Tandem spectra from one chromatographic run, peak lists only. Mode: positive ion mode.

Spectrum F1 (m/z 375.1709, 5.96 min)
- TALL (over 30%): 375.172, 319.109, 263.047
- SHORT (up to 10%): 320.113

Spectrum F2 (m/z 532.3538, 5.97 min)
- TALL (over 30%): 487.297, 431.234, 375.172
- SHORT (up to 10%): 532.354, 319.109

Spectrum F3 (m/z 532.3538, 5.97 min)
- TALL (over 30%): 487.258
- MEDIUM (10 to 30%): 431.244

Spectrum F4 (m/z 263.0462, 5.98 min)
- TALL (over 30%): 245.222
- MEDIUM (10 to 30%): 165.203, 163.199, 123.070
- SHORT (up to 10%): 189.180, 175.123, 151.118, 149.189, 137.122, 135.062, 133.134, 121.087, 109.134, 95.051

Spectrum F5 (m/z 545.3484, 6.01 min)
- TALL (over 30%): 527.473, 526.433, 485.579, 483.185
- MEDIUM (10 to 30%): 503.350, 484.351, 473.251, 403.207
- SHORT (up to 10%): 525.226, 489.030, 421.223, 318.333, 186.215

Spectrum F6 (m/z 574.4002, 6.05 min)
- TALL (over 30%): 516.446, 488.317, 487.435, 481.056
- MEDIUM (10 to 30%): 565.597, 556.578, 538.170, 481.936
- SHORT (up to 10%): 557.441, 555.405, 533.295, 529.239, 518.445, 517.393, 515.469, 514.195, 489.135, 472.941, 472.117, 455.237, 430.344, 375.321

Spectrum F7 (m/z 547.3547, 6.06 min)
- TALL (over 30%): 530.395, 529.381
- MEDIUM (10 to 30%): 528.580, 503.044, 487.347, 485.162
- SHORT (up to 10%): 538.536, 537.852, 519.300, 511.320, 504.844, 489.551, 488.403, 486.402, 385.098, 371.234, 319.269, 280.261, 262.167, 175.039

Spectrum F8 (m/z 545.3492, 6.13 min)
- TALL (over 30%): 484.191, 483.187, 184.073
- MEDIUM (10 to 30%): 185.077, 167.980
- SHORT (up to 10%): 450.859, 375.146, 227.083, 209.134, 198.052, 186.971, 110.889, 105.901, 104.107

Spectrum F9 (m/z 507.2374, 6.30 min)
- TALL (over 30%): 184.074, 146.981
- MEDIUM (10 to 30%): 383.255, 369.297, 361.273, 104.107
- SHORT (up to 10%): 385.175, 373.432, 277.209, 204.952, 164.920, 119.088, 118.161

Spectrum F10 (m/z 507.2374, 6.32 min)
- TALL (over 30%): 498.777, 489.420, 488.398, 449.242, 383.227
- MEDIUM (10 to 30%): 490.382, 461.262, 447.249, 425.184, 414.858, 400.139, 183.993, 147.009
- SHORT (up to 10%): 475.363, 471.313, 395.126, 387.190, 369.219, 361.281, 333.234, 321.386, 313.379

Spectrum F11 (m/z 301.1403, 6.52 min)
- TALL (over 30%): 283.245, 265.289, 245.137
- MEDIUM (10 to 30%): 284.273, 282.337, 257.151, 255.280, 241.062, 240.173
- SHORT (up to 10%): 270.177, 269.219, 264.206, 259.108, 241.989, 226.994, 225.105, 223.194, 199.006, 197.973, 183.153, 173.214, 163.213

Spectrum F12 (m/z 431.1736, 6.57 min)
- TALL (over 30%): 375.125, 335.181, 271.207
- MEDIUM (10 to 30%): 319.034, 279.105, 241.206, 215.145
- SHORT (up to 10%): 353.249, 243.105, 223.083, 159.153

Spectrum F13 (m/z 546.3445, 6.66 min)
- TALL (over 30%): 184.073, 104.107
- MEDIUM (10 to 30%): 546.345, 527.332, 185.077
- SHORT (up to 10%): 528.334, 186.077, 105.110

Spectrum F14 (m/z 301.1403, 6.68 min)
- TALL (over 30%): 283.241, 282.289, 209.177
- MEDIUM (10 to 30%): 284.157, 271.898, 265.263, 255.216, 245.142, 241.123, 240.270, 173.198
- SHORT (up to 10%): 285.117, 263.279, 261.046, 260.035, 259.138, 258.241, 246.218, 219.101, 198.037, 159.132, 135.100

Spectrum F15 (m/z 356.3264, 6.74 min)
- TALL (over 30%): 339.280, 338.346, 311.344, 282.344, 281.306, 268.075, 267.224
- MEDIUM (10 to 30%): 337.285, 328.221, 310.379, 299.336, 296.149, 287.114, 286.136, 269.041, 256.291, 246.229, 201.216, 181.023, 111.132
- SHORT (up to 10%): 308.349, 239.252

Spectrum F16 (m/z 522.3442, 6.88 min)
- TALL (over 30%): 504.333, 503.412, 184.043
- MEDIUM (10 to 30%): 461.205, 185.018
- SHORT (up to 10%): 504.949, 502.372, 186.009

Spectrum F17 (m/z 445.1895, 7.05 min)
- TALL (over 30%): 445.190
- MEDIUM (10 to 30%): 389.127, 279.114, 271.206
- SHORT (up to 10%): 359.028, 341.017, 335.177, 333.065, 297.125, 257.033, 243.174, 241.195, 241.064, 223.052, 215.143, 213.164, 197.132, 193.041, 175.051, 159.080, 156.982, 146.982

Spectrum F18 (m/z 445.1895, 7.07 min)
- TALL (over 30%): 429.073, 389.156, 335.184, 271.211
- MEDIUM (10 to 30%): 385.280, 333.074, 279.148, 241.180, 215.160
- SHORT (up to 10%): 427.288, 426.398, 389.920, 387.269, 386.255, 353.297, 341.108, 243.159, 159.144

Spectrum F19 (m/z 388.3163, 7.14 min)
- TALL (over 30%): 371.212, 370.403
- MEDIUM (10 to 30%): 347.165
- SHORT (up to 10%): 378.747, 359.128, 343.211, 328.346, 318.379, 315.346, 312.214, 283.188, 269.328, 220.138, 202.009, 194.057

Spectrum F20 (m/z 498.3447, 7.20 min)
- TALL (over 30%): 480.343, 479.349, 185.051, 184.075
- MEDIUM (10 to 30%): 186.060

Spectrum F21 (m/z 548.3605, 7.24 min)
- TALL (over 30%): 530.358, 529.380, 184.047
- MEDIUM (10 to 30%): 185.024
- SHORT (up to 10%): 487.264

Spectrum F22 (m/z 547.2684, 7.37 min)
- TALL (over 30%): 184.073, 104.107
- MEDIUM (10 to 30%): 185.077
- SHORT (up to 10%): 529.348, 437.204, 433.155, 146.982, 105.110

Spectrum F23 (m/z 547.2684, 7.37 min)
- TALL (over 30%): 529.419, 528.377, 184.041
- MEDIUM (10 to 30%): 530.390, 487.316
- SHORT (up to 10%): 495.736, 488.395, 486.286, 185.166

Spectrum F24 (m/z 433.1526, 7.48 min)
- TALL (over 30%): 377.024, 335.142
- MEDIUM (10 to 30%): 321.015, 279.066, 244.946, 215.148
- SHORT (up to 10%): 377.653, 271.184, 223.013, 159.066

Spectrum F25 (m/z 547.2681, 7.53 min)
- TALL (over 30%): 529.367, 528.394
- MEDIUM (10 to 30%): 491.238, 184.057
- SHORT (up to 10%): 530.452, 487.324

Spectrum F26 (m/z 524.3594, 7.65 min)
- TALL (over 30%): 505.388
- MEDIUM (10 to 30%): 506.269, 184.116
- SHORT (up to 10%): 185.078

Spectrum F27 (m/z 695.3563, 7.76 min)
- TALL (over 30%): 686.882, 678.492, 677.527, 659.230, 637.234, 635.713, 592.325, 589.536, 184.119
- MEDIUM (10 to 30%): 676.481, 656.898, 639.327, 638.337, 620.427, 618.520, 609.878, 598.464, 591.224, 544.441, 425.016, 385.137, 369.427

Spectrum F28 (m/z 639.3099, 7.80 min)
- TALL (over 30%): 583.185, 582.324
- MEDIUM (10 to 30%): 581.429
- SHORT (up to 10%): 526.134

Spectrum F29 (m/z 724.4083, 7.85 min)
- TALL (over 30%): 638.330
- MEDIUM (10 to 30%): 707.552, 665.576, 663.255, 659.473, 637.328
- SHORT (up to 10%): 706.646, 696.197, 688.141, 666.344, 660.361, 654.361, 639.449, 630.472, 621.155, 585.791, 457.345, 425.482, 364.853, 325.210

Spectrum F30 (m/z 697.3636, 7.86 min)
- TALL (over 30%): 688.419, 659.238, 637.342, 369.190
- MEDIUM (10 to 30%): 680.453, 679.330, 660.522, 639.456, 638.445, 636.562, 325.247
- SHORT (up to 10%): 684.857, 668.846, 661.352, 649.789, 641.213, 640.240, 612.347, 525.408, 524.292, 465.337, 184.119

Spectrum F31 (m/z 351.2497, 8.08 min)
- TALL (over 30%): 218.132, 171.122
- MEDIUM (10 to 30%): 219.162, 172.138
- SHORT (up to 10%): 333.280, 332.357, 143.099

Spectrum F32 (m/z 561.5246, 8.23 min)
- TALL (over 30%): 282.224, 281.216, 280.223
- MEDIUM (10 to 30%): 264.208, 246.212, 198.010
- SHORT (up to 10%): 544.399, 543.642, 542.777, 502.979, 265.231, 263.284, 247.180, 245.172, 199.145

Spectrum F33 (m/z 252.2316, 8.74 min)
- TALL (over 30%): 235.228, 234.173
- MEDIUM (10 to 30%): 207.110, 193.004, 192.140, 152.153, 148.999
- SHORT (up to 10%): 242.908, 237.286, 218.159, 217.005, 211.254, 183.946, 176.866, 150.128, 127.107, 124.009, 116.056, 111.995

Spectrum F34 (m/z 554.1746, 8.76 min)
- TALL (over 30%): 537.459, 536.412, 535.583, 297.204, 296.220
- MEDIUM (10 to 30%): 519.493, 518.209, 496.344, 495.031, 494.096, 469.012, 464.488, 298.112, 295.261
- SHORT (up to 10%): 532.791, 511.392, 497.537, 491.280, 478.247, 474.816, 371.212, 327.315

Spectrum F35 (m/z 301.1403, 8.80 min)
- TALL (over 30%): 301.141
- SHORT (up to 10%): 245.078

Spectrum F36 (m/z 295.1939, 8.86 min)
- TALL (over 30%): 277.195, 263.267
- MEDIUM (10 to 30%): 278.262, 249.145, 245.259, 221.212
- SHORT (up to 10%): 264.929, 253.064, 237.169, 235.225, 225.261, 211.193, 199.117, 197.197, 184.031, 179.150, 161.172, 157.042, 151.185, 141.128, 135.105, 129.094

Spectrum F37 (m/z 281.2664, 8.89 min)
- TALL (over 30%): 264.246, 263.242, 246.223, 245.238
- SHORT (up to 10%): 184.175, 179.212, 170.162, 165.166, 151.116

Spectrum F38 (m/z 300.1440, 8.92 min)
- TALL (over 30%): 282.237, 272.324
- MEDIUM (10 to 30%): 281.323, 268.146, 240.271, 217.144, 215.164, 197.191, 180.897
- SHORT (up to 10%): 269.080, 263.258, 253.244, 241.027, 238.278, 226.013, 218.104, 199.140, 142.177, 109.059, 97.087, 86.104, 83.060

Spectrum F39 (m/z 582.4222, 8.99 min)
- TALL (over 30%): 524.369, 283.263, 184.073, 104.107
- MEDIUM (10 to 30%): 506.359
- SHORT (up to 10%): 569.455, 558.218, 536.173, 526.260, 526.174, 435.825, 401.730, 293.891, 293.363, 259.307, 198.037, 198.024, 126.842

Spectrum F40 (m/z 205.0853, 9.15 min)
- TALL (over 30%): 205.087
- MEDIUM (10 to 30%): 154.204

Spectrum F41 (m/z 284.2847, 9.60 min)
- TALL (over 30%): 266.199, 248.267

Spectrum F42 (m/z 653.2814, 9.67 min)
- TALL (over 30%): 597.207, 369.173
- MEDIUM (10 to 30%): 447.153
- SHORT (up to 10%): 541.170

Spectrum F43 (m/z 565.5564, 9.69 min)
- TALL (over 30%): 548.413, 284.257, 283.262, 282.266
- MEDIUM (10 to 30%): 547.397, 507.055, 505.365, 480.201
- SHORT (up to 10%): 557.022, 549.386, 535.320, 529.595, 528.726, 521.944, 509.263, 491.240, 483.375, 481.312, 449.108, 309.376, 285.109, 266.251

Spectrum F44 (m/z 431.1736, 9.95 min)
- TALL (over 30%): 375.100, 318.990, 311.348, 224.970, 161.031
- MEDIUM (10 to 30%): 413.129, 335.240, 320.924, 179.024
- SHORT (up to 10%): 395.279, 357.060, 343.045, 312.289, 279.112, 271.205, 255.124, 242.984

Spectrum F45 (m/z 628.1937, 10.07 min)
- TALL (over 30%): 611.518, 610.599, 609.758, 570.335, 568.367, 543.021, 510.345, 445.147, 415.274, 371.131
- MEDIUM (10 to 30%): 598.503, 593.463, 590.284, 569.602, 567.578, 549.045, 546.376, 543.897, 439.425, 355.185, 223.129, 184.041

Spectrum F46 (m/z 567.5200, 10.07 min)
- TALL (over 30%): 504.276, 461.236, 449.245, 443.224, 210.185, 128.954
- MEDIUM (10 to 30%): 563.205, 560.016, 503.577, 427.813, 412.964, 350.656, 348.040, 324.876, 274.901, 219.943, 206.184, 202.870, 200.763, 120.840

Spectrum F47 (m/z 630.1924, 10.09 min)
- TALL (over 30%): 510.292, 449.240
- MEDIUM (10 to 30%): 167.980
- SHORT (up to 10%): 613.763, 612.608, 577.031, 569.764, 358.213, 294.123, 264.280, 164.921, 128.953, 98.900

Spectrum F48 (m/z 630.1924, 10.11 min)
- TALL (over 30%): 612.766, 544.964, 510.362
- MEDIUM (10 to 30%): 613.549, 611.948, 572.108, 570.071, 569.261, 548.402, 512.001, 373.268
- SHORT (up to 10%): 595.442, 594.277, 586.107, 552.356, 545.719, 503.422, 449.180, 445.188, 378.308, 377.315, 236.105

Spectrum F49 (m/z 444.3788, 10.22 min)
- TALL (over 30%): 388.117, 341.015, 325.328, 164.921, 128.954
- MEDIUM (10 to 30%): 362.922, 359.226, 311.297, 310.212, 286.221, 189.989, 171.072

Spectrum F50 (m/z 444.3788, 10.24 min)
- TALL (over 30%): 427.174, 426.306, 388.142, 384.120, 362.961, 311.382
- MEDIUM (10 to 30%): 418.964, 409.336, 400.057, 398.209, 387.270, 385.033, 383.334, 373.024, 360.025, 359.187, 358.018, 329.019, 309.041, 301.283, 263.057, 185.146

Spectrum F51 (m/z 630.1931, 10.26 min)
- TALL (over 30%): 613.489, 612.550, 611.564, 545.148
- MEDIUM (10 to 30%): 594.279, 585.729, 572.106, 570.169, 548.824, 547.605, 510.571, 495.402, 378.283
- SHORT (up to 10%): 587.100, 528.915, 503.439, 481.423, 478.835, 377.208, 349.128, 264.267, 229.274

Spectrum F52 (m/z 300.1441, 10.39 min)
- TALL (over 30%): 283.191, 259.275, 240.080, 199.130
- MEDIUM (10 to 30%): 281.322, 258.257, 257.268, 242.210, 241.100, 227.164, 225.227, 218.262, 215.042, 212.172, 199.944
- SHORT (up to 10%): 264.277, 203.107, 186.017, 184.097, 176.092, 158.113, 125.162

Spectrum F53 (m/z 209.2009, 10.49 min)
- TALL (over 30%): 191.024, 167.045, 148.984
- MEDIUM (10 to 30%): 139.116
- SHORT (up to 10%): 153.143

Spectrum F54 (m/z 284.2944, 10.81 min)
- TALL (over 30%): 267.228, 266.260, 249.262, 248.227
- SHORT (up to 10%): 247.262, 227.208, 200.095, 199.196, 192.214, 171.219, 164.208, 152.167, 138.082

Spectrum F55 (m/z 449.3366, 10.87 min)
- TALL (over 30%): 431.213, 389.264, 364.888, 243.041
- MEDIUM (10 to 30%): 433.087, 432.281, 413.173, 408.332, 407.369, 404.223, 393.215, 391.249, 390.300, 387.424, 386.174, 364.046, 363.273, 331.180, 291.173, 290.304, 279.320, 141.127

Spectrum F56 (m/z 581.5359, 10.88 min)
- TALL (over 30%): 525.178, 227.211, 210.185
- MEDIUM (10 to 30%): 523.116, 491.456, 474.427, 469.113, 393.092, 337.023, 301.138, 274.909, 271.279, 184.074, 164.920, 128.953
- SHORT (up to 10%): 343.216, 278.730, 262.259, 205.023, 110.939, 102.075, 100.091

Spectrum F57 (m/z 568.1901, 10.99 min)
- TALL (over 30%): 355.070, 281.051, 237.079
- MEDIUM (10 to 30%): 515.995, 415.035, 402.723, 341.015, 323.217, 318.659, 299.061, 223.064, 222.098, 165.126, 158.018, 147.065, 131.132, 119.086

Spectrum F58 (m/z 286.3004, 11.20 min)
- TALL (over 30%): 103.133, 102.116, 88.104

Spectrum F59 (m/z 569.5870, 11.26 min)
- TALL (over 30%): 477.335, 286.259, 285.288, 284.292
- MEDIUM (10 to 30%): 476.328, 339.355
- SHORT (up to 10%): 551.316, 431.401, 430.411, 338.252

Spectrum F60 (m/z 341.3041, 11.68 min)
- TALL (over 30%): 285.266, 267.216, 97.102, 95.093
- MEDIUM (10 to 30%): 249.219, 123.056, 111.094, 109.083, 85.115, 81.061
- SHORT (up to 10%): 323.388, 299.219, 179.202, 165.153, 153.124, 151.130, 125.051

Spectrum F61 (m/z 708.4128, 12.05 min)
- TALL (over 30%): 622.298, 621.310
- SHORT (up to 10%): 697.634, 689.985, 664.862, 660.140, 648.274, 588.489, 583.692, 560.517, 409.188, 392.350, 367.239, 252.125, 184.155

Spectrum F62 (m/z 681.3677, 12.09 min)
- TALL (over 30%): 622.337, 621.221
- MEDIUM (10 to 30%): 500.455, 262.306
- SHORT (up to 10%): 672.965, 664.288, 663.636, 662.555, 639.490, 635.848, 625.341, 518.704, 502.591, 501.676, 479.747, 415.174, 263.288

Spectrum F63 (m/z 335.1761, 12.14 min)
- TALL (over 30%): 279.049, 271.148, 243.130
- MEDIUM (10 to 30%): 277.127, 223.008
- SHORT (up to 10%): 281.206, 215.088, 213.142, 205.094

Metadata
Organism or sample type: Homo sapiens
This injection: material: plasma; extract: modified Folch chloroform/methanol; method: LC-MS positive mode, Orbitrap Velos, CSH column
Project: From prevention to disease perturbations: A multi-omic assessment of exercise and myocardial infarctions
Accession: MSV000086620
